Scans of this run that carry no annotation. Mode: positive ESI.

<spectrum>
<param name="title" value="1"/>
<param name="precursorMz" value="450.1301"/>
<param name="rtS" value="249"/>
<x>433.211 448.290 155.068 434.214 447.296 447.286 335.180 435.204 264.134 438.725 173.086 404.024 211.171 336.196</x>
<I>100 30 27 27 24 21 20 18 15 15 13 13 12 12</I>
</spectrum>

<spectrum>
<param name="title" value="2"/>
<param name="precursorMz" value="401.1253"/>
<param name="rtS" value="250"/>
<x>359.229 162.067 304.113 121.111 165.134 354.274 364.206 369.133 181.100 363.248 364.168 335.147 226.109 281.051</x>
<I>100 92 85 83 79 79 76 76 74 74 73 70 68 68</I>
</spectrum>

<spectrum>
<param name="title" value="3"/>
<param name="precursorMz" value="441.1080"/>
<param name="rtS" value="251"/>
<x>439.228 288.098 400.695 240.122 424.125 407.178 215.053 125.095 113.058 197.115 285.175 151.079 151.119 171.108</x>
<I>100 51 50 48 48 46 44 43 42 42 42 41 41 40</I>
</spectrum>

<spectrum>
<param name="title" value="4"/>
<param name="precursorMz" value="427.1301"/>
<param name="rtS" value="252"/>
<x>425.246 130.081 375.246 277.055 162.856 315.204 179.073 393.288 362.097 152.823 205.005 347.223 229.076 395.691</x>
<I>100 52 47 46 44 42 41 41 40 40 38 38 37 37</I>
</spectrum>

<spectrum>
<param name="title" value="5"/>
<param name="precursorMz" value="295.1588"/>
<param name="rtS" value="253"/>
<x>160.134 293.243 277.216 179.147 119.081 195.100 259.204 236.904 99.081 108.932 243.085 143.124 177.174 257.284</x>
<I>100 63 54 42 39 32 28 27 26 25 25 24 24 23</I>
</spectrum>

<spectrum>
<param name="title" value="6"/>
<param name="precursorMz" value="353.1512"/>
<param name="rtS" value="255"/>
<x>351.212 291.217 351.179 137.061 227.128 235.222 280.077 216.140 129.872 275.239 334.193 274.134 335.319 350.199</x>
<I>100 38 38 37 32 32 32 31 30 29 29 29 27 27</I>
</spectrum>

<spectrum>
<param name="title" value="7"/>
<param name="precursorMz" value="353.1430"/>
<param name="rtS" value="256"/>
<x>351.215 128.061 334.174 244.094 161.135 167.101 145.066 200.088 240.239 294.090 177.089 205.122 333.168 123.077</x>
<I>100 38 37 32 31 31 30 29 29 29 28 28 28 27</I>
</spectrum>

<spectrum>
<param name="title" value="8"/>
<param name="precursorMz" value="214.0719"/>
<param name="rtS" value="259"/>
<x>186.929 172.088 167.143 174.990 149.131 196.144 125.987 139.072 150.063 135.085 133.087 86.993</x>
<I>100 85 83 83 79 74 71 69 64 59 48 28</I>
</spectrum>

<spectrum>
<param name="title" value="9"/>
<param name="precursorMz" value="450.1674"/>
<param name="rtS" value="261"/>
<x>415.232 245.141 391.208 280.138 408.187 381.105 263.148 351.202 438.733 261.112 321.132 107.048 351.172 435.267</x>
<I>100 85 44 34 31 31 30 29 29 28 27 26 26 25</I>
</spectrum>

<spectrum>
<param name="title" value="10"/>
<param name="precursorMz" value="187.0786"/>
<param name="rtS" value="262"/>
<x>141.095 142.097 171.097 125.057 137.128 99.996 139.008 164.945 169.117 145.935 131.969 170.117</x>
<I>100 88 87 85 85 75 73 73 73 71 25 23</I>
</spectrum>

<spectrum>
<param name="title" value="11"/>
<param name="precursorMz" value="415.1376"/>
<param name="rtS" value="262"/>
<x>298.310 227.127 191.073 237.090 139.055 331.231 211.145 367.209 105.064 404.240 364.092 398.316 167.096 377.269</x>
<I>100 98 94 89 85 85 84 84 81 81 79 79 77 76</I>
</spectrum>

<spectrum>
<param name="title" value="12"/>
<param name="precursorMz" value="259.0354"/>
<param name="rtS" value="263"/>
<x>237.096 238.201 207.061 223.046 231.110 241.081 199.137 257.248 209.160 115.069 213.151 231.149 225.150 231.086</x>
<I>100 75 73 63 62 59 53 53 49 41 34 32 25 12</I>
</spectrum>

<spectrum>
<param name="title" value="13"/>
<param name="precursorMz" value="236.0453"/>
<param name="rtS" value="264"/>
<x>177.089 209.048 227.060 159.121 195.965 215.079 170.065 193.970 179.092 178.089 191.028 131.006 221.080 192.960</x>
<I>100 85 70 62 60 58 57 53 48 47 47 45 45 43</I>
</spectrum>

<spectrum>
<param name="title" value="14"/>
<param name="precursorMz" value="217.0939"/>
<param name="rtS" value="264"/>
<x>177.089 97.059 125.115 188.854 169.044 175.085 169.083 199.138 125.092 165.846 158.158 171.107 153.094 158.825</x>
<I>100 41 37 35 33 33 32 30 27 27 22 22 11 11</I>
</spectrum>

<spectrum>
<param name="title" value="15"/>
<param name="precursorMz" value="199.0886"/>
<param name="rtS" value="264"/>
<x>125.097 139.112 183.113 124.957 132.945</x>
<I>100 93 76 72 20</I>
</spectrum>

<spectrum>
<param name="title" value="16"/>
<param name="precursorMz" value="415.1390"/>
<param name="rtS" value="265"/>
<x>227.128 363.257 413.172 399.230 224.809 249.085 293.221 171.106 243.125 103.054 163.074 384.110 410.284 413.245</x>
<I>100 75 53 50 44 44 42 40 40 39 39 37 37 37</I>
</spectrum>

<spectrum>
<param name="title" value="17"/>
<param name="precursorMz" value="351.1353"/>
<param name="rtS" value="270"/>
<x>349.199 223.091 209.209 329.170 312.038 160.139 349.160 294.066 251.140 228.206 151.113 282.063 129.050 237.164</x>
<I>100 51 50 46 44 43 41 39 37 36 35 35 34 34</I>
</spectrum>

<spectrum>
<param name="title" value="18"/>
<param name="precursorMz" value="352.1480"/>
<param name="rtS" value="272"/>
<x>250.104 337.202 324.113 333.165 228.744 307.098 235.130 350.192 123.022 275.048 323.651 127.115 163.891 316.201</x>
<I>100 81 78 74 72 71 68 66 65 63 63 60 60 60</I>
</spectrum>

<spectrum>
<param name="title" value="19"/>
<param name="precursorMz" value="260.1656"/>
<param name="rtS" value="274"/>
<x>162.074 187.054 209.797 89.094 199.149 231.119 169.060 257.907 215.085 143.088 213.125 146.019 110.977 168.974</x>
<I>100 88 84 83 83 78 73 73 72 70 70 69 67 66</I>
</spectrum>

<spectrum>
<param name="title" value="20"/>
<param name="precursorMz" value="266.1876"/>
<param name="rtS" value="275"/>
<x>226.115 176.082 233.093 185.137 205.130 236.236 93.067 222.197 141.090 252.113 149.070 165.131 177.092 163.127</x>
<I>100 89 89 72 72 71 65 65 64 64 61 58 58 56</I>
</spectrum>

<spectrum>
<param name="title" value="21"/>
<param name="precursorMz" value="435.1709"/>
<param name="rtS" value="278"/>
<x>433.261 211.035 408.975 349.205 165.052 205.119 291.163 322.281 343.140 391.178 209.074 339.875 415.217 417.296</x>
<I>100 44 44 40 39 39 38 38 38 38 36 36 36 36</I>
</spectrum>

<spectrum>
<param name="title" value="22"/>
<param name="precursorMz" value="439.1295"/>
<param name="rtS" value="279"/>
<x>437.251 241.088 265.177 215.070 160.119 165.052 210.120 250.154 335.224 425.261 240.276 437.209 183.122 408.283</x>
<I>100 87 84 79 76 75 72 70 69 69 67 66 64 64</I>
</spectrum>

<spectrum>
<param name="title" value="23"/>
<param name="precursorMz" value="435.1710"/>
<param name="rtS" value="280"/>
<x>433.260 365.279 433.215 415.760 256.056 412.205 417.258 267.183 405.269 419.245 374.953 376.249 265.144 343.306</x>
<I>100 72 67 55 50 50 48 46 46 46 45 45 43 43</I>
</spectrum>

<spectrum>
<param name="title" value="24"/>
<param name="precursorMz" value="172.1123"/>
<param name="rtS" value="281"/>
<x>142.077 105.025 128.109 155.068 168.137 118.977 142.128 128.071 130.008 129.120 101.080 133.080 111.133 147.901</x>
<I>100 87 80 69 69 66 64 59 57 56 50 40 39 24</I>
</spectrum>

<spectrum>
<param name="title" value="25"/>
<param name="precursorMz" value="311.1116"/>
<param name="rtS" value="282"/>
<x>273.930 309.132 155.115 262.069 278.113 245.187 171.097 279.177 221.027 267.112 173.045 200.156 251.090 203.038</x>
<I>100 94 83 81 81 80 79 79 77 77 74 74 74 73</I>
</spectrum>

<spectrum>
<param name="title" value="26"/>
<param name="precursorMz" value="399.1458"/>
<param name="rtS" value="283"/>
<x>397.241 389.693 211.145 284.233 227.129 111.045 397.294 310.122 176.116 299.160 363.208 147.125 193.120 254.829</x>
<I>100 72 71 70 61 59 59 58 57 57 57 55 55 55</I>
</spectrum>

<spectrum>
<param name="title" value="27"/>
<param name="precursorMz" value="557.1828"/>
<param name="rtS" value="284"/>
<x>177.110 149.101 253.065 363.218 157.094 274.992 199.880 227.131 102.067 501.344 124.079 153.096 165.088 365.228</x>
<I>100 94 92 88 86 86 83 83 82 78 77 75 75 75</I>
</spectrum>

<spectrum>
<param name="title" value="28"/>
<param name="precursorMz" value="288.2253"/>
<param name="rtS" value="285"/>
<x>286.295 240.232 241.234 268.177 272.256 216.131 209.107 111.095 92.116 242.240 254.251 105.064 117.113 271.195</x>
<I>100 77 69 43 35 30 27 27 25 25 25 24 23 23</I>
</spectrum>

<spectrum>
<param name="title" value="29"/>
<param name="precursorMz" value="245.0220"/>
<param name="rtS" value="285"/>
<x>237.118 177.068 109.103 207.133 119.085 135.013 178.217 243.175 163.092</x>
<I>100 93 91 88 78 71 71 66 30</I>
</spectrum>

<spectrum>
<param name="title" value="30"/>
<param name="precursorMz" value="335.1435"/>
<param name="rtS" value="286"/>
<x>333.201 261.830 228.068 153.025 315.129 322.968 119.044 161.131 214.143 262.081 293.044 144.073 335.144 127.077</x>
<I>100 92 91 88 82 82 80 78 77 71 68 66 66 63</I>
</spectrum>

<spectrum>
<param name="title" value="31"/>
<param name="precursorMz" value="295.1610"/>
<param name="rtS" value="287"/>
<x>160.133 293.245 293.178 214.036 277.211 257.252 107.077 161.136 147.193 177.002 172.109 195.142 265.090 113.093</x>
<I>100 70 55 27 26 25 23 23 23 23 22 22 22 21</I>
</spectrum>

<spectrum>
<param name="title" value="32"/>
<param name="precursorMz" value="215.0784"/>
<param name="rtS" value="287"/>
<x>171.096 181.167 105.055 183.117 213.143 93.951 147.000 149.019 197.087 205.102</x>
<I>100 83 80 74 64 59 56 52 45 17</I>
</spectrum>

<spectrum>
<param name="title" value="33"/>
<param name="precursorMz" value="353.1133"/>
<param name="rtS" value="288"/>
<x>351.214 143.115 351.182 310.666 191.140 274.151 198.055 306.669 211.111 241.153 264.915 351.139 333.205 334.247</x>
<I>100 44 43 37 37 35 35 35 33 31 31 31 30 30</I>
</spectrum>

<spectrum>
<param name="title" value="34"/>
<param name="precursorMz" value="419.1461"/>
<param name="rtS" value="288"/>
<x>417.270 417.231 416.340 233.072 208.002 277.141 377.137 224.019 298.249 308.201 323.190 163.016 184.074 201.148</x>
<I>100 80 48 43 41 38 37 35 35 35 35 34 34 34</I>
</spectrum>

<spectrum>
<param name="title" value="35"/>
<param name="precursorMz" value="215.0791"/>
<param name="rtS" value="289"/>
<x>198.161 172.132 154.105 128.989 128.057 105.054</x>
<I>100 96 88 69 67 27</I>
</spectrum>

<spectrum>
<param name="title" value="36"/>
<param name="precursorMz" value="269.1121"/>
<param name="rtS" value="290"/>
<x>223.135 267.159 224.134 123.081 166.051 171.105 185.140 214.907 98.984 177.005 248.141 165.022 210.189 155.023</x>
<I>100 59 38 34 33 33 33 30 29 28 28 27 26 25</I>
</spectrum>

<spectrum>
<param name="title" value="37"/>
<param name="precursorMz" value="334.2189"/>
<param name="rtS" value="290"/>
<x>316.281 292.169 189.169 253.109 273.851 316.311 223.094 298.273 256.107 255.235 279.242 150.917 280.324 295.136</x>
<I>100 68 63 60 58 53 51 51 49 46 46 45 45 45</I>
</spectrum>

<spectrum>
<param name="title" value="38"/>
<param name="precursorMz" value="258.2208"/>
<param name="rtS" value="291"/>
<x>231.122 223.094 104.950 187.171 243.054 162.097 209.788 119.081 104.104 163.148 180.095 128.032 171.001 212.005</x>
<I>100 86 84 80 79 75 71 68 66 62 62 59 50 30</I>
</spectrum>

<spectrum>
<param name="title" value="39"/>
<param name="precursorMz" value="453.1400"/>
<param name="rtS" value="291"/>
<x>451.264 451.307 351.191 369.176 410.111 140.064 131.090 362.719 451.295 101.060 155.112 193.051 239.127 352.206</x>
<I>100 52 51 50 46 41 40 40 39 37 37 37 37 37</I>
</spectrum>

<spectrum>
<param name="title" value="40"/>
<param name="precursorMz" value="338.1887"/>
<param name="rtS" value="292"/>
<x>245.078 271.088 302.238 213.119 128.982 161.821 251.807 264.125 264.915 336.189 307.175 119.081 133.099 185.105</x>
<I>100 100 100 98 88 88 88 88 88 87 85 83 83 81</I>
</spectrum>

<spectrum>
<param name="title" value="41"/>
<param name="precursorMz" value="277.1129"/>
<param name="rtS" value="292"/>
<x>248.094 233.127 259.161 116.964 129.066 165.060 234.085 240.992 189.076 97.990 137.100 182.872 252.202 158.103</x>
<I>100 98 98 96 94 92 88 88 84 82 71 71 67 57</I>
</spectrum>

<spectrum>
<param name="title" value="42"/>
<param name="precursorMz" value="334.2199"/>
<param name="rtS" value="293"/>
<x>332.289 232.110 155.110 245.256 273.173 171.102 223.098 260.085 301.219 119.947 199.031 132.104 288.132 221.036</x>
<I>100 97 86 83 78 77 77 77 77 75 75 71 71 68</I>
</spectrum>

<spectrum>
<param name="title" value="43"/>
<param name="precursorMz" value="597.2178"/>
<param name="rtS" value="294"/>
<x>595.350 594.368 251.141 524.190 505.675 594.881 159.116 207.790 161.110 533.320 213.084 407.207 543.358 564.808</x>
<I>100 99 77 74 71 68 67 67 64 64 62 62 62 62</I>
</spectrum>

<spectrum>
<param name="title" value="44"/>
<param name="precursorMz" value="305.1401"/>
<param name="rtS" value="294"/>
<x>213.096 209.123 221.996 208.100 181.065 289.187 291.041 185.121 188.781 129.070 249.026 263.001 263.165 303.194</x>
<I>100 98 98 87 85 85 80 78 73 69 65 62 62 60</I>
</spectrum>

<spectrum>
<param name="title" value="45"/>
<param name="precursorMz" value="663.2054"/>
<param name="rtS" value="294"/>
<x>660.304 155.073 661.321 645.367 626.327 643.363 171.142 312.278 307.147 605.270 544.755 661.375 125.093 659.861</x>
<I>100 89 87 81 77 77 74 71 65 62 60 56 54 54</I>
</spectrum>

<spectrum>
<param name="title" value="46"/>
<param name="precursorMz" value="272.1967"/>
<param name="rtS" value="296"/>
<x>254.249 225.243 244.123 270.264 186.097 239.244 189.904 198.075 256.252 224.244 237.226 131.002 215.082 153.900</x>
<I>100 14 10 10 10 9 9 9 9 8 8 8 8 7</I>
</spectrum>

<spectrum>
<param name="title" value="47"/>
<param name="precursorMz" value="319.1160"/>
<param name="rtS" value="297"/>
<x>211.073 137.135 153.025 196.978 203.052 267.125 252.110 280.264 300.293 302.169 317.288 149.133 284.938 97.084</x>
<I>100 93 93 87 85 85 84 84 84 84 84 80 80 78</I>
</spectrum>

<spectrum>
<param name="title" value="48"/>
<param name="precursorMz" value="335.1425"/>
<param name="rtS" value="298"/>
<x>333.206 333.174 250.167 145.844 112.075 107.085 167.107 179.113 305.162 79.021 199.073 298.266 302.180 313.151</x>
<I>100 69 41 37 36 35 34 34 33 29 29 29 29 28</I>
</spectrum>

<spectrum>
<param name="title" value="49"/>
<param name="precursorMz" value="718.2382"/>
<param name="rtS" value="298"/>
<x>716.389 209.081 171.138 303.215 716.342 715.911 611.381 303.135 118.086 466.286 391.242 708.388 294.224 251.097</x>
<I>100 97 94 91 90 73 72 64 63 63 62 62 60 59</I>
</spectrum>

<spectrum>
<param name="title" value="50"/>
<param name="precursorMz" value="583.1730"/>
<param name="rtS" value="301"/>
<x>581.328 580.366 581.296 133.071 111.078 430.746 217.130 134.039 171.100 227.125 547.294 171.139 277.144 111.047</x>
<I>100 65 65 56 52 45 44 43 43 42 42 41 41 40</I>
</spectrum>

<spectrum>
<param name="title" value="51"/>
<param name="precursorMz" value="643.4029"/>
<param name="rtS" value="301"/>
<x>641.353 445.189 640.331 207.073 373.898 574.693 279.166 639.892 156.143 619.037 181.052 609.326 212.208 278.153</x>
<I>100 74 43 41 41 41 40 40 39 39 38 37 36 36</I>
</spectrum>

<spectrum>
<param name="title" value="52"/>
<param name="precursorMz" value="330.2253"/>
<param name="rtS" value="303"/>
<x>294.280 197.119 264.269 312.294 295.283 251.112 151.112 274.144 169.122 294.210 279.246 213.140 214.091 183.139</x>
<I>100 55 34 32 30 30 28 28 26 25 25 25 25 24</I>
</spectrum>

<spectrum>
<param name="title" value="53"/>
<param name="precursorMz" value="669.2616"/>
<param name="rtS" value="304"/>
<x>667.367 223.130 622.294 666.368 648.211 143.107 356.263 205.153 395.141 265.070 297.205 277.145 592.461 217.159</x>
<I>100 61 61 55 52 48 47 45 45 43 43 41 41 41</I>
</spectrum>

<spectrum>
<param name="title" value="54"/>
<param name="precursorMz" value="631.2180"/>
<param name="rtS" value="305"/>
<x>445.260 415.227 227.131 504.293 228.127 629.375 628.316 572.258 199.149 233.121 285.156 617.315 215.149 239.087</x>
<I>100 96 90 90 86 78 74 71 66 66 64 64 63 60</I>
</spectrum>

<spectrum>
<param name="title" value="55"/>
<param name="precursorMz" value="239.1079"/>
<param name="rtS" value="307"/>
<x>237.144 101.062 179.988 131.006 181.159 227.125 237.127 175.022 223.165 165.070 219.143 186.926 128.075 179.105</x>
<I>100 70 60 56 52 52 52 51 50 48 48 46 44 44</I>
</spectrum>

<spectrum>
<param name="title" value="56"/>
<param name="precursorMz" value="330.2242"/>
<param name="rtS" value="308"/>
<x>294.280 121.116 295.285 171.100 312.292 173.117 190.120 266.283 249.079 310.185 223.097 265.219 107.079 232.104</x>
<I>100 20 19 18 17 16 16 16 16 16 16 15 15 15</I>
</spectrum>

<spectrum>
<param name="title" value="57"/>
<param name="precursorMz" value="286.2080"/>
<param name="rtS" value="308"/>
<x>268.265 269.266 215.067 240.237 131.825 201.057 159.113 277.131 175.981 225.144 257.846 284.289 102.965 146.992</x>
<I>100 29 27 23 22 22 22 21 20 20 20 19 18 18</I>
</spectrum>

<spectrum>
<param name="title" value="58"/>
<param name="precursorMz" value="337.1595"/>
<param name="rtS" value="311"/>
<x>335.220 157.074 306.108 209.085 96.992 185.096 303.163 295.102 335.184 189.090 153.027 121.945 312.820 229.944</x>
<I>100 45 44 41 40 40 40 39 36 35 33 32 31 29</I>
</spectrum>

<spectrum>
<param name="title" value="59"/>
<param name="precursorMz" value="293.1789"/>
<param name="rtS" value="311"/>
<x>160.135 291.196 147.045 158.121 161.874 159.126 273.217 192.087 250.126 214.099 121.030 140.109 127.019 248.100</x>
<I>100 59 46 46 44 42 42 41 41 40 36 36 35 35</I>
</spectrum>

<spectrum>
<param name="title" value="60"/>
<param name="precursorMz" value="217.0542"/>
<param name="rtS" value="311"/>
<x>186.111 174.993 176.092 195.913</x>
<I>100 94 83 57</I>
</spectrum>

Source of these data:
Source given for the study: Homo sapiens
Instrument: maXis
Study: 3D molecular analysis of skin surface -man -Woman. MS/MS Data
